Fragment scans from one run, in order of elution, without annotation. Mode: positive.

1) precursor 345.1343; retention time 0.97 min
86.0347, 0.044
132.0438, 0.345
134.0588, 0.056
136.0751, 0.256
150.0555, 0.053
151.0597, 0.115
194.0671, 0.154
195.0748, 0.048
231.0756, 0.071
232.1069, 0.092
242.0916, 0.134
250.1424, 0.042
257.1050, 0.063
259.1177, 0.339
260.1201, 0.041
284.1133, 0.489
285.1166, 0.093
302.1259, 0.218
303.1267, 0.043
327.1196, 1.000
328.1226, 0.152
345.1304, 0.483

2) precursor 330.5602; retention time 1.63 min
134.0591, 0.038
144.0430, 0.055
162.0544, 1.000
163.0568, 0.106
174.0226, 0.043
184.0049, 0.029
190.0487, 0.061
192.0354, 0.034
200.0072, 0.047
202.0154, 0.184
206.0128, 0.081
211.0329, 0.032
220.0288, 0.082
224.0231, 0.033
229.1549, 0.098
238.0390, 0.090
246.0079, 0.333
247.0072, 0.036
254.0333, 0.033
256.0502, 0.061
264.0189, 0.274
282.0277, 0.234

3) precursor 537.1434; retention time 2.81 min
136.0748, 0.024
187.0065, 0.132
205.0168, 1.000
206.0207, 0.101
223.0272, 0.903
224.0300, 0.102
241.0378, 0.475
242.0409, 0.075
259.0480, 0.032
353.0734, 0.027
371.0796, 0.427
372.0836, 0.086
373.0850, 0.026
389.0905, 0.142
390.0926, 0.025

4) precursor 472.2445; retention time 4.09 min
120.0797, 0.021
124.0748, 0.041
140.0659, 0.031
168.0650, 0.087
180.1017, 1.000
181.1049, 0.134
303.1689, 0.126
304.1749, 0.022
347.1591, 0.181
348.1635, 0.067
469.3079, 0.026

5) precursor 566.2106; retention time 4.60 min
399.2156, 0.066
409.2080, 0.181
417.2315, 0.076
427.2149, 0.703
428.2192, 0.267
429.2291, 0.102
445.2241, 0.694
446.2289, 0.217
447.2376, 0.122
463.2360, 0.457
464.2439, 0.086
525.1840, 0.718
526.1840, 0.289
527.1899, 0.172
543.1925, 1.000
544.1953, 0.300
545.1902, 0.121
561.2043, 0.649
562.2079, 0.181
563.2041, 0.089
563.3312, 0.084
564.3159, 0.082

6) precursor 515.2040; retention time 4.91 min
95.0834, 0.046
131.0826, 0.055
142.9378, 1.000
149.1337, 0.046
161.1292, 0.061
175.1476, 0.069
188.0707, 0.091
241.1158, 0.054
259.1808, 0.261
260.1849, 0.068
283.1514, 0.049
287.1746, 0.115
292.2589, 0.046
310.1806, 0.226
310.2739, 0.139
311.1917, 0.048
337.2542, 0.049
383.1111, 0.075
447.2941, 0.121
512.2789, 0.093
513.3147, 0.202
513.3576, 0.094

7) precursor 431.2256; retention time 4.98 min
81.0708, 0.029
105.0701, 0.025
107.0862, 0.057
115.0714, 0.025
121.0605, 0.027
121.1011, 0.057
129.0699, 0.029
133.0980, 0.039
136.0581, 0.028
136.1198, 0.031
145.1019, 0.032
147.1173, 0.026
159.1170, 0.037
169.0962, 0.025
177.1315, 0.034
185.1327, 0.031
201.0092, 0.027
255.2104, 0.046
337.2499, 0.036
355.2625, 0.041
429.2583, 0.062
431.2241, 1.000

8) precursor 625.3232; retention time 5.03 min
331.9551, 0.021
393.9708, 0.030
413.9759, 0.024
455.9859, 0.031
475.9944, 0.034
477.9897, 0.066
540.0070, 0.139
541.0113, 0.024
558.0176, 0.045
622.0290, 1.000
623.0316, 0.280

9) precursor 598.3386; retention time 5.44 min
142.9369, 0.036
146.0594, 0.265
147.0614, 0.023
162.0547, 1.000
163.0591, 0.100
174.0557, 0.036
180.1011, 0.046
190.0498, 0.441
191.0518, 0.034
192.0659, 0.066
208.0596, 0.545
209.0624, 0.055
310.2785, 0.022
337.2499, 0.024
355.2594, 0.062
356.2684, 0.025
371.2570, 0.074

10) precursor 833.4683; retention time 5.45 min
184.0720, 0.010
361.0372, 0.019
831.3690, 0.016
833.4684, 1.000

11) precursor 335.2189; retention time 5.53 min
93.0672, 0.103
107.0848, 0.106
135.1166, 0.235
143.0266, 0.102
160.1144, 0.103
333.1965, 0.197
335.2208, 1.000

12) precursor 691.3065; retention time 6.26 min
184.0743, 0.023
357.1474, 1.000
358.1512, 0.234
359.1414, 0.066
375.1571, 0.045
552.5373, 0.045
553.5421, 0.024
691.3056, 0.211

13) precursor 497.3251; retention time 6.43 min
86.0974, 0.046
124.0381, 0.776
124.9978, 0.078
125.0424, 0.043
149.1303, 0.031
161.1355, 0.030
184.0727, 1.000
185.0711, 0.060
371.1633, 0.032
384.1555, 0.027
421.1797, 0.025
455.3290, 0.029
479.3194, 0.043
495.3064, 0.048
495.3473, 0.051
497.3236, 0.403

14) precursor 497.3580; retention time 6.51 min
104.1063, 0.231
123.0391, 0.062
125.0001, 0.071
163.1134, 0.047
184.0724, 1.000
185.0771, 0.134
371.1626, 0.121
419.1759, 0.056
420.1799, 0.048
478.3263, 0.144
495.3126, 0.104
497.3605, 0.250

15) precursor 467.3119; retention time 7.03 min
140.0671, 0.023
149.0945, 0.055
193.1161, 0.021
317.2442, 0.115
318.2494, 0.034
321.2101, 0.025
339.2227, 0.026
345.2346, 0.069
465.3040, 0.064
467.3121, 1.000

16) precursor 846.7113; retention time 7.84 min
252.2681, 0.035
264.2677, 0.125
265.2518, 0.048
282.2801, 0.379
283.2841, 0.104
292.2952, 0.035
300.2913, 0.164
301.2881, 0.031
310.3083, 0.059
318.2991, 0.088
328.3202, 0.024
384.3792, 0.061
385.3856, 0.027
426.3895, 0.032
648.6339, 0.114
649.6385, 0.070
666.6408, 1.000
667.6439, 0.437
668.6434, 0.095
684.6495, 0.562
685.6561, 0.209
686.6589, 0.064

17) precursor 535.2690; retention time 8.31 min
104.1064, 0.022
434.2473, 0.026
435.2531, 0.105
447.2198, 0.080
506.2335, 0.066
507.2680, 0.108
508.2784, 0.058
535.2693, 1.000

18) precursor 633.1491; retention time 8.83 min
137.0583, 0.058
184.8884, 0.017
209.0299, 0.028
223.0624, 0.035
264.2653, 0.022
269.0002, 0.018
283.2670, 0.035
311.3003, 0.019
329.2449, 0.040
356.0720, 0.036
357.0638, 0.037
417.3749, 0.031
631.4819, 0.027
633.1495, 1.000

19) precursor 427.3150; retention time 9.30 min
158.9649, 0.047
165.0888, 0.042
184.8897, 0.129
237.1040, 0.043
311.2956, 0.038
425.2863, 0.032
425.3485, 0.036
427.3140, 1.000

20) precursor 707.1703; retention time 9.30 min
146.9808, 0.025
184.0723, 0.176
184.8841, 0.040
185.0765, 0.028
200.9495, 0.069
223.0624, 0.036
226.9517, 0.033
252.8811, 0.027
356.0719, 0.044
401.3008, 0.039
427.3192, 0.039
528.4741, 0.118
538.5172, 0.090
539.5206, 0.027
652.4695, 0.084
707.1680, 1.000

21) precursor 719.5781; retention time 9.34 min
86.0940, 0.025
124.9986, 0.022
142.9388, 0.021
164.9224, 0.024
184.0727, 1.000
185.0747, 0.059
254.2436, 0.030
266.2826, 0.048
272.2616, 0.026
282.2736, 0.033
284.2952, 0.136
300.2881, 0.063
520.5066, 0.105
521.5191, 0.022
536.5045, 0.061
538.5209, 0.521
539.5215, 0.163
540.5275, 0.049
554.5117, 0.022
556.5295, 0.174
557.5327, 0.080
717.5098, 0.059

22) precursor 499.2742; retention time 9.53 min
90.9762, 0.224
149.1310, 0.055
158.9632, 0.175
179.0681, 0.076
184.8874, 0.347
226.9521, 0.234
252.8746, 0.193
284.8068, 0.069
497.3801, 0.090
499.2731, 1.000

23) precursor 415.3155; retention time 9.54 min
184.8885, 0.140
255.1239, 0.036
415.3149, 1.000

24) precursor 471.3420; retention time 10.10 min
104.9915, 0.816
105.9939, 0.028
119.0063, 0.026
184.8898, 0.019
200.9515, 0.032
343.2379, 0.018
411.3210, 0.131
412.3209, 0.039
469.3253, 0.020
471.3416, 1.000

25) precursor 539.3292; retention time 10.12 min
104.9926, 0.252
181.0831, 0.053
184.8864, 0.058
200.9530, 0.402
216.9206, 0.053
256.2636, 0.131
257.2634, 0.047
282.2784, 0.331
283.2711, 0.071
284.2979, 0.078
299.3076, 0.091
300.3088, 0.050
311.2927, 0.204
312.2980, 0.055
411.3193, 0.094
471.3409, 1.000
472.3431, 0.324
473.3506, 0.060
536.5814, 0.096
536.6119, 0.115
537.2575, 0.062
537.6130, 0.089

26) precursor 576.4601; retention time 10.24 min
90.9753, 0.038
121.0602, 0.028
123.1168, 0.028
132.9903, 0.023
158.9647, 0.041
200.9542, 0.025
216.9200, 0.061
226.9499, 0.055
242.8451, 0.023
243.9384, 0.024
281.2459, 0.024
334.2348, 0.088
371.1630, 0.029
573.4277, 0.048
573.4886, 0.034
576.4592, 1.000

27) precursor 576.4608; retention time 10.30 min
90.9755, 0.045
158.9622, 0.023
184.8893, 0.064
200.9489, 0.024
216.9231, 0.066
252.8712, 0.038
334.2318, 0.086
335.2343, 0.024
573.3299, 0.024
573.3860, 0.029
573.4323, 0.032
573.4902, 0.091
574.4100, 0.025
574.4973, 0.034
576.4598, 1.000

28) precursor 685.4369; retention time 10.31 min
137.0594, 0.040
158.9646, 0.122
200.9539, 0.043
216.9240, 0.188
218.9170, 0.083
226.9488, 0.219
267.1312, 0.044
324.2085, 0.051
342.7746, 0.040
352.8021, 0.048
485.3548, 0.057
617.4596, 0.121
618.4544, 0.066
618.5811, 0.258
619.5812, 0.064
682.4750, 0.051
682.7952, 0.050
683.3549, 0.042
683.4409, 0.112
683.5520, 0.087
685.4333, 1.000

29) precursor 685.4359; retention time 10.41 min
90.9765, 0.042
158.9628, 0.108
206.8904, 0.045
216.9228, 0.191
218.9166, 0.085
226.9525, 0.164
343.2215, 0.049
352.8018, 0.071
619.4644, 0.042
664.6300, 0.059
667.4592, 0.039
682.1279, 0.278
682.4626, 0.337
682.7968, 0.278
683.1368, 0.145
683.4660, 0.120
683.6276, 0.045
685.4362, 1.000

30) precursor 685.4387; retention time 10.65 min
80.9460, 0.049
158.9622, 0.097
195.0980, 0.058
208.8941, 0.044
216.9232, 0.197
218.9193, 0.099
226.9509, 0.212
227.9546, 0.040
293.1379, 0.046
345.2328, 0.025
352.8924, 0.033
410.8602, 0.038
617.5018, 0.048
618.5093, 0.024
619.4667, 0.044
683.3472, 0.030
683.4363, 0.059
683.6171, 0.034
685.4361, 1.000

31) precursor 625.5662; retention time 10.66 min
90.9760, 0.045
158.9639, 0.094
200.9512, 0.051
216.9204, 0.189
218.9164, 0.040
226.9501, 0.345
292.9268, 0.026
311.2973, 0.030
331.9531, 0.051
340.3621, 0.029
413.9799, 0.037
415.9717, 0.044
455.9879, 0.052
477.9868, 0.083
540.0049, 0.153
541.0093, 0.032
558.0119, 0.054
622.0286, 1.000
623.0306, 0.422
623.3687, 0.064
624.0278, 0.073
625.5668, 0.381

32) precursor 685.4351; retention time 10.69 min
90.9736, 0.031
123.0404, 0.023
158.9637, 0.059
200.9548, 0.022
216.9214, 0.146
218.9181, 0.059
226.9508, 0.240
237.1063, 0.023
298.9919, 0.021
342.0311, 0.021
407.1984, 0.020
410.8501, 0.022
619.4642, 0.049
627.5535, 0.022
665.6652, 0.021
683.3627, 0.021
683.4261, 0.037
683.5563, 0.035
685.4349, 1.000

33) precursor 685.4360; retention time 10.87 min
216.9225, 0.007
685.4360, 1.000

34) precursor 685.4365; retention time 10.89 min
685.4362, 1.000

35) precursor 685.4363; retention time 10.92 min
685.4362, 1.000

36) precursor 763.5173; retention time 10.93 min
101.0705, 1.000
102.0710, 0.065
158.9631, 0.033
200.9460, 0.022
216.9207, 0.085
218.9208, 0.040
226.9513, 0.349
227.9513, 0.024
235.1297, 0.021
352.8986, 0.084
354.8989, 0.039
362.9191, 0.045
420.8860, 0.050
430.9126, 0.041
706.6339, 0.109
707.6409, 0.061
761.5070, 0.025
761.5634, 0.026

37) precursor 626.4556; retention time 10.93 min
90.9757, 0.028
158.9643, 0.093
204.1017, 0.223
205.1051, 0.036
216.9240, 0.089
217.1433, 0.049
218.9167, 0.031
226.9515, 0.189
232.1329, 1.000
233.1349, 0.205
352.8964, 0.023
623.0313, 0.157
624.0339, 0.033
626.4583, 0.161

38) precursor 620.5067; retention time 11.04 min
90.9756, 0.021
158.9644, 0.023
202.1237, 0.077
216.9232, 0.050
217.1451, 0.049
218.1491, 0.024
226.9527, 0.065
351.9591, 0.029
393.9698, 0.059
413.9777, 0.026
415.9711, 0.024
455.9807, 0.035
475.9963, 0.050
477.9872, 0.093
540.0049, 0.168
558.0161, 0.059
576.4421, 0.033
604.4695, 0.172
605.4754, 0.067
606.4715, 0.027
618.5124, 0.026
620.5046, 1.000

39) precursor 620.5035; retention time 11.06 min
125.9921, 0.061
158.9621, 0.089
202.1215, 0.131
216.9226, 0.134
217.1479, 0.070
226.9508, 0.144
269.9384, 0.053
287.9469, 0.062
291.9388, 0.047
351.9576, 0.047
393.9711, 0.116
415.9699, 0.090
455.9878, 0.123
475.9979, 0.111
477.9862, 0.200
540.0048, 0.548
541.0060, 0.107
558.0165, 0.235
604.4730, 0.231
605.4719, 0.115
618.5118, 0.083
620.5041, 1.000

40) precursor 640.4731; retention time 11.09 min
165.0925, 0.021
200.9522, 0.020
204.1008, 0.149
232.1324, 1.000
233.1364, 0.122
283.2624, 0.073
311.2960, 0.051
638.6008, 0.021
640.4651, 0.033

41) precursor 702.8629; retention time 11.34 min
90.9738, 0.043
123.0396, 0.062
158.9635, 0.226
159.9686, 0.033
200.9498, 0.026
216.9220, 0.028
219.1046, 0.022
226.9503, 1.000
227.9528, 0.032
294.9370, 0.031
362.9262, 0.146
430.9171, 0.065
431.9192, 0.023
632.5792, 0.025
699.6260, 0.034

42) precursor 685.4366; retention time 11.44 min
123.0382, 0.010
158.9643, 0.036
197.0769, 0.012
200.9527, 0.013
216.9222, 0.049
218.9179, 0.019
226.9537, 0.053
243.0167, 0.012
243.9400, 0.011
264.2716, 0.010
352.8959, 0.010
683.3210, 0.010
683.4326, 0.036
683.6334, 0.015
685.4346, 1.000

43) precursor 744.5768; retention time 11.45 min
158.9616, 0.093
200.9498, 0.260
207.0975, 0.048
226.9508, 0.165
237.1074, 0.059
270.9832, 0.046
336.9276, 0.119
404.9196, 0.079
676.5865, 1.000
677.5902, 0.626
678.5894, 0.110
698.5766, 0.064
741.5713, 0.113
741.6746, 0.058

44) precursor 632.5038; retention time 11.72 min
90.9748, 0.046
151.0751, 0.046
158.9632, 0.147
177.0893, 0.014
191.1051, 0.026
202.1231, 0.089
217.1490, 0.016
226.9501, 0.359
338.1747, 0.035
339.1753, 0.014
349.1790, 0.038
351.1820, 0.014
353.1990, 0.018
354.2086, 0.015
362.9245, 0.019
366.2050, 0.047
367.2121, 0.015
588.4359, 0.022
616.4730, 0.074
617.4811, 0.046
630.5447, 0.013
632.5035, 1.000

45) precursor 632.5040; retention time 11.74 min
90.9758, 0.033
151.0740, 0.074
158.9629, 0.122
177.0907, 0.018
202.1218, 0.103
203.1273, 0.016
217.1451, 0.024
226.9506, 0.354
306.1515, 0.012
338.1745, 0.047
339.1794, 0.013
349.1793, 0.031
353.2007, 0.018
354.2054, 0.022
362.9259, 0.024
366.2069, 0.053
367.2167, 0.013
415.3541, 0.016
588.4437, 0.017
616.4708, 0.068
617.4824, 0.028
632.5045, 1.000

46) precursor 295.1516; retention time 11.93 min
90.9759, 1.000
123.0425, 0.101
158.1896, 0.057
158.9629, 0.318
179.0671, 0.219
180.0691, 0.054
226.9512, 0.187
235.0946, 0.073
235.1300, 0.079
237.1093, 0.199
293.1365, 0.079

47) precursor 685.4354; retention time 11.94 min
137.0605, 0.025
158.9630, 0.024
193.0809, 0.022
209.0737, 0.014
216.9214, 0.059
218.9253, 0.015
226.9500, 0.066
599.5762, 0.013
682.4282, 0.016
683.3619, 0.019
683.4284, 0.025
683.5421, 0.027
683.6385, 0.022
685.4349, 1.000

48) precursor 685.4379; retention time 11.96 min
80.9439, 0.017
107.9645, 0.015
137.0586, 0.019
158.9651, 0.059
216.9216, 0.066
226.9520, 0.064
343.2188, 0.015
683.4553, 0.025
683.5357, 0.040
685.4354, 1.000

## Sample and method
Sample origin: Mus musculus
Mass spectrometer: maXis
Sample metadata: sex: female; treatment: Salmonella infection; time: day 10; extract: 50% methanol; material: feces; method: C18 reverse phase, positive ESI, Bruker maXis Impact; health: healthy
Data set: SEED - Mouse Fecal Samples
Accession: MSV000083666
